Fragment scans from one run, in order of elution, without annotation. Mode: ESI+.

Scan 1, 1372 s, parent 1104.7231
above 30% of base peak | 1104.724
5-30% | 277.215	133.084
below 5% | 1087.612	1071.568	923.853	869.584	837.724	660.399	648.187	629.424	620.353	617.403	607.402	603.276	568.180	555.305	515.295	493.285	486.114	465.290	449.285	437.302	407.944	399.199	346.244	338.083	337.097	321.237	320.240	318.189	278.221	277.080	263.100	161.133	121.058

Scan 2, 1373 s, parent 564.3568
above 30% of base peak | 278.220	277.221	133.085	121.061
5-30% | 564.363	547.367	539.289	473.268	407.198	397.244	372.239	353.209	327.205	323.201	322.246	321.240	319.222	309.193	302.212	283.161	265.167	147.080	134.088	131.062	122.066	119.097	118.071	117.087	113.059	107.082	103.050	91.053	89.055

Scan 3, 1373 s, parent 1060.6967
above 30% of base peak | 1060.698
5-30% | 277.218	133.087
below 5% | 1044.674	1043.677	559.335	321.235	319.222	305.256	278.213	275.224	260.199	259.206	175.102	161.105	147.079	131.074	121.063	119.090	117.094	113.059	91.039

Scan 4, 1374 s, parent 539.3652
above 30% of base peak | 277.216	133.084	121.062
5-30% | 503.312	429.249	397.245	385.220	353.212	327.205	322.246	321.242	309.190	303.230	299.182	283.175	278.219	265.166	177.113	147.085	135.086	131.072	122.071	119.076	118.077	117.077	107.077	103.053	93.066	91.052
below 5% | 279.168	275.210	105.069

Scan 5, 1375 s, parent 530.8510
above 30% of base peak | 513.342	277.214	121.066
5-30% | 486.247	485.242	473.286	441.261	397.250	385.122	376.178	372.211	355.230	343.205	321.244	319.227	309.185	303.223	297.185	279.187	278.228	177.107	133.083	131.068	119.063	115.054	105.064	93.070	91.048
below 5% | 515.347	429.173	399.311	358.131	354.238	353.221	289.688	117.071

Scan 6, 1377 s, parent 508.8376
above 30% of base peak | 277.214	133.086	121.064
5-30% | 503.317	457.334	397.255	353.214	321.243	309.195	303.228	299.183	279.206	278.219	177.119	150.061	122.074	119.075	117.074	107.077	105.062	93.065	91.051
below 5% | 507.332	491.289	473.279	459.272	407.199	309.265	297.162	275.227	267.169	265.166	259.208	166.093	147.090	131.090

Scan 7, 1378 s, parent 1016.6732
above 30% of base peak | 1016.672
5-30% | 277.216	133.084
below 5% | 1001.639	1000.647	999.645	303.230	278.221	275.224	165.099	149.091	147.080	131.069	121.066	119.074	117.088	113.056	107.081

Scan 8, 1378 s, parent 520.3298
above 30% of base peak | 277.215	133.086	121.064
5-30% | 503.313	495.253	451.231	407.200	397.240	353.217	321.242	309.195	303.230	283.175	278.218	265.167	177.114	165.092	147.081	135.089	134.092	131.073	122.067	119.076	118.076	117.084	105.069	103.051	93.068	91.051	89.056
below 5% | 107.072

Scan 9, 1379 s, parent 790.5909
above 30% of base peak | 790.585
5-30% | 775.531	774.557	773.572	757.481	466.350	465.340	407.309	291.214	117.085
below 5% | 776.541	756.483	635.367	613.408	581.233	559.388	524.448	523.397	522.829	479.241	465.534	464.262	460.118	425.212	408.289	397.117	383.121	359.369	358.287	349.243	347.191	337.154	299.191	257.168	175.131	101.010

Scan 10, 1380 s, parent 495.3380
above 30% of base peak | 277.217	133.085	121.064
5-30% | 459.277	397.240	353.219	327.199	321.245	309.191	303.231	283.179	278.222	265.163	177.114	165.088	134.086	131.072	130.039	122.066	119.079	118.075	105.071	103.051	93.065	91.049
below 5% | 473.269	451.225	441.268	275.221	271.157	259.197	150.070	147.083	117.081	113.059	107.070

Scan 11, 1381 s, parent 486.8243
above 30% of base peak | 277.219	133.090	121.064	91.051
5-30% | 485.316	471.284	470.321	469.310	468.361	422.236	398.225	397.250	353.221	322.248	321.250	315.180	309.195	303.230	297.127	293.208	279.166	278.214	275.194	259.213	209.113	165.096	131.065	122.064	119.085	118.076	115.058	107.071	105.067	103.054	102.138	93.067

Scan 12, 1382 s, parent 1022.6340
above 30% of base peak | 1022.632
below 5% | 1017.541	991.986	977.632	973.643	972.654	911.273	879.875	659.324	623.698	623.326	621.203	617.460	604.324	544.361	529.280	524.317	501.783	498.266	497.352	495.174	486.342	477.122	475.086	443.357	423.307	387.154	331.168	330.184	329.207	315.122	311.127	288.078	277.221	111.113	104.102

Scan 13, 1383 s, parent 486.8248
above 30% of base peak | 277.215	133.083	121.064
5-30% | 485.302	429.247	415.251	353.219	321.239	278.220	271.151	267.179	119.078	118.077	117.071	105.069	103.054	93.070	91.050
below 5% | 371.236	309.197	275.220	150.062	110.067	104.057

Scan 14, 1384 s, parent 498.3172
above 30% of base peak | 277.216	133.085	121.063
5-30% | 495.254	451.231	407.203	353.216	321.236	309.189	278.220	275.235	177.114	165.095	147.082	135.086	134.088	131.071	122.068	119.079	118.077	117.078	105.069	104.054	103.052	93.066	91.050	89.056
below 5% | 397.253	363.179	265.169	259.209	150.070

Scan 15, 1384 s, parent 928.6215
above 30% of base peak | 914.590	913.600	912.590	278.216	277.216	133.083
5-30% | 926.648	925.515	924.375	915.629	913.921	888.092	835.938	821.896	781.533	754.141	726.234	567.276	550.632	539.319	454.337	398.241	366.269	321.234	279.216	276.225	275.214	165.093	149.131	132.065	121.065	119.058	114.060	111.080	107.074	94.074

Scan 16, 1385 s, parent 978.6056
above 30% of base peak | 978.605
below 5% | 963.291	921.517	913.423	848.746	813.637	734.385	715.374	669.363	642.298	641.346	630.987	589.144	560.072	547.333	522.349	511.216	502.274	473.214	464.263	463.190	457.185	440.147	437.260	436.219	397.323	374.022	360.107	336.307	328.754	317.143	293.054	275.075	167.056	133.078	111.039

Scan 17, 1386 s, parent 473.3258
above 30% of base peak | 277.216	133.086	121.063
5-30% | 459.279	415.250	397.246	353.220	321.239	309.190	278.221	177.112	165.094	147.080	135.084	134.088	131.071	122.067	119.075	118.075	117.081	105.068	103.053	93.066	91.050	89.054
below 5% | 451.227	275.228	265.164

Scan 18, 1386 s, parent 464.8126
above 30% of base peak | 277.213	133.084	121.064	103.054
5-30% | 451.234	415.257	353.229	327.184	322.234	321.250	309.195	283.173	279.198	278.218	275.241	259.204	165.087	129.071	119.080	118.078	117.088	104.058	93.068	91.052	89.055
below 5% | 462.321	403.244	397.231	327.283	323.206	299.188	297.166	150.072	131.073	122.058	107.045

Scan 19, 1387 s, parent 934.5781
above 30% of base peak | 934.582	931.983	879.350	876.892	828.067	749.500	737.138	713.414	702.385	691.405	690.239	646.373	629.422	625.367	623.483	613.342	612.299	600.303	569.303	566.277	547.342	534.063	532.129	523.913	516.316	511.343	507.291	486.196	481.291	473.263	374.852	337.186	336.216	271.151	131.069	130.038

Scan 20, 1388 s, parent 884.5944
above 30% of base peak | 884.606	870.562	869.575	868.573	278.213	277.214	133.096	121.062
5-30% | 881.006	874.854	867.549	825.565	791.444	756.379	753.131	740.770	704.888	609.907	485.296	476.307	474.352	412.287	363.257	327.195	321.242	309.172	303.140	283.151	247.216	233.197	161.098	147.076	135.080	119.052	108.086	105.062

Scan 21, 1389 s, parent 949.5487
above 30% of base peak | 949.552	860.593	764.368	628.383	582.280	577.147	412.086	271.147
5-30% | 940.651	891.501	859.787	817.330	780.403	685.397	663.391	660.497	642.362	629.346	590.201	588.603	557.416	551.313	547.956	544.319	540.242	456.774	450.294	425.112	415.272	403.206	399.184	397.988	355.327	299.140	141.131	116.095

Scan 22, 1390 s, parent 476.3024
above 30% of base peak | 278.220	277.219	133.086	121.064	103.053
5-30% | 451.233	419.233	407.204	363.175	327.199	321.239	275.224	259.196	147.081	134.088	131.072	122.065	119.075	118.076	117.080	107.079	105.069	104.064	93.067	91.049

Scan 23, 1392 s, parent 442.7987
above 30% of base peak | 277.217	133.083	121.061	103.051
5-30% | 429.239	407.223	397.252	392.292	385.226	359.310	321.244	309.184	303.232	296.156	291.164	278.219	275.242	271.156	266.153	233.198	177.145	173.105	167.100	147.072	129.094	122.060	119.050	118.076	117.066	107.080	105.086	93.063	92.051	91.048	89.053
below 5% | 401.223

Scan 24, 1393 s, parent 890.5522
above 30% of base peak | 890.563	603.466	598.322	472.220	432.166	392.185	349.175	313.223
5-30% | 886.771	860.501	857.635	847.967	833.510	774.132	762.154	735.523	656.372	648.177	633.356	588.311	554.286	553.346	549.195	535.401	527.494	515.228	464.245	422.091	414.474	396.180	365.160	361.203	331.159	320.049	314.990	113.050

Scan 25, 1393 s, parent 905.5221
above 30% of base peak | 902.914	902.495	901.670	889.526	872.549	855.432	830.318	768.458	734.317	733.193	674.459	662.427	654.036	618.298	613.378	601.403	580.168	562.231	554.812	536.890	526.183	477.482	477.175	475.169	471.176	444.271	416.254	365.143	345.091	338.259	337.174	324.994	291.229	277.214	272.002	52.984

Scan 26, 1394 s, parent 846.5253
above 30% of base peak | 846.525
below 5% | 843.214	843.074	834.975	832.478	830.399	814.527	811.969	800.236	785.116	777.552	774.442	676.377	660.248	585.253	568.306	554.976	494.221	475.059	462.215	446.115	445.261	445.124	436.207	435.889	429.062	420.177	381.185	375.220	371.103	355.084	331.160	290.148	287.140	285.010	121.093

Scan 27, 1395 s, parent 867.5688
above 30% of base peak | 825.575	648.498	604.381	543.121	457.259	441.271	398.244	354.222	324.930	310.194	309.196	304.267	297.169	278.229	277.206	133.078	122.066
5-30% | 851.518	704.081	693.454	631.398	585.407	574.334	573.324	530.327	457.347	368.222	352.200	342.200	332.269	319.233	311.175	299.168	262.973	132.072	91.052

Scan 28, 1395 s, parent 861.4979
above 30% of base peak | 861.506
5-30% | 859.078	858.871	857.834	857.576	857.375	688.405	661.817	620.237	618.223	575.679	505.931	440.227	425.187	155.074	135.103
below 5% | 858.531	856.817	845.643	794.384	788.114	776.493	648.454	642.202	612.327	571.427	545.868	520.509	512.382	459.272	438.156	415.243	337.253	291.286

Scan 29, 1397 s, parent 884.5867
above 30% of base peak | 869.572	868.568	278.225	277.217	133.082
5-30% | 884.599	881.615	880.382	870.576	574.339	397.248	323.241	322.258	321.246	309.196	305.230	304.240	303.225	279.227	260.215	234.182	233.189	149.100	148.086	147.084	134.090	131.069	122.063	121.071	119.086	118.072	114.059	113.057	105.065	104.059	89.050

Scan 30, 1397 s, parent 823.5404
above 30% of base peak | 823.541	277.218
5-30% | 713.405	712.415	485.293	441.271	397.248	366.275	354.216	353.223	351.204	328.199	322.245	321.245	309.194	303.236	278.218	133.085	121.065
below 5% | 736.474	711.428	630.417	530.329	529.340	486.295	455.335	442.271	411.313	399.248	398.249	365.263	327.203	283.171	279.211	178.114	131.064

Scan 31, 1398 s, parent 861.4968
above 30% of base peak | 861.495
5-30% | 858.622	858.334	857.868	857.306	802.449	790.400	781.647	758.575	756.063	742.633	697.466	673.261	649.381	632.816	630.438	628.276	625.284	612.304	601.395	598.187	556.325	543.187	533.379	511.338	477.235	453.124	446.175	441.469	427.126	425.333	422.478	366.125	327.290	324.283

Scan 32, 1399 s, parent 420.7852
above 30% of base peak | 277.212	121.061	103.050	91.052
5-30% | 419.260	407.200	403.251	402.263	367.258	361.279	350.200	327.209	309.192	306.139	303.112	297.176	279.141	278.258	277.756	233.195	165.077	150.944	135.092	133.091	130.044	122.064	120.059	119.053	118.089	117.065	116.083	107.081	105.067	104.058	93.062	92.059

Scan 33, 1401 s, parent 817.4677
above 30% of base peak | 817.471
below 5% | 815.864	815.494	815.011	814.801	814.633	814.383	813.894	717.825	691.396	674.797	655.901	625.393	607.094	540.299	503.330

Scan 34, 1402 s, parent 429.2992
above 30% of base peak | 415.250	277.215	133.088	121.059	103.054	89.057
5-30% | 427.220	413.115	411.347	379.419	359.152	354.216	341.308	341.187	331.165	321.263	311.278	310.203	309.186	307.178	299.195	295.149	293.151	279.215	278.208	209.110	177.145	173.104	165.096	135.073	119.096	111.076	96.940	93.067	91.056	90.990

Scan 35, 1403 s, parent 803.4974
above 30% of base peak | 803.500
below 5% | 801.483	799.823	799.146	798.107	731.408	691.365	677.478	666.253	529.562	490.300	479.182	458.010	412.750	397.025	318.064	315.171	295.020	294.873	288.148	271.138

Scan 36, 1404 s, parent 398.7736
above 30% of base peak | 385.113	383.288	365.322	357.929	338.274	325.182	294.078	277.216	157.098	133.089	107.081	105.060	103.053	98.062	91.049
5-30% | 397.256	381.280	368.170	358.052	341.180	332.285	332.156	330.185	327.209	315.106	307.288	298.232	296.287	291.186	290.881	289.004	255.231	207.840	121.075	97.102	94.061

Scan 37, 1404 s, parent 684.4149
above 30% of base peak | 682.705	682.446	670.410	629.364	628.396	596.375	577.225	528.350	505.141	503.298	495.448	457.255	442.893	429.882	415.178	393.195	386.281	369.199	353.214	346.053	343.078	341.235	338.097	335.214	328.218	326.227	313.155	291.263	283.241	272.126	265.112	188.922	122.070	111.117	102.089	101.104

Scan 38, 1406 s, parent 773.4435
above 30% of base peak | 773.445
below 5% | 773.003	772.654	772.464

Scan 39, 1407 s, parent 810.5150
above 30% of base peak | 810.518
5-30% | 795.505	794.516	793.503	758.467	757.463	278.214	277.215	131.077	103.035
below 5% | 793.771	759.495	756.989	706.478	702.178	681.362	669.226	665.305	538.375	515.318	513.274	468.326	465.258	423.292	412.149	411.375	381.316	351.190	348.232	322.244	279.212	275.190	269.153	265.274	150.096	121.067

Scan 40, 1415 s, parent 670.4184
above 30% of base peak | 670.421
5-30% | 668.478	667.472	650.442
below 5% | 666.467	651.449	597.325	557.290	435.214	419.221	391.190	331.174	287.146	271.148

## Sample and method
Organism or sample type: Bacillus velezensis
Mass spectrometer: micrOTOF-Q II
This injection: material: bacterial culture extract; insecticidal activity class: C; extract: ethyl acetate; method: C18 reverse phase, ESI positive, micrOTOF-Q II; medium: A1 liquid medium
Project: Dataset Creation from GNPS Molcular Networking
Tags: Marine, Bacteria
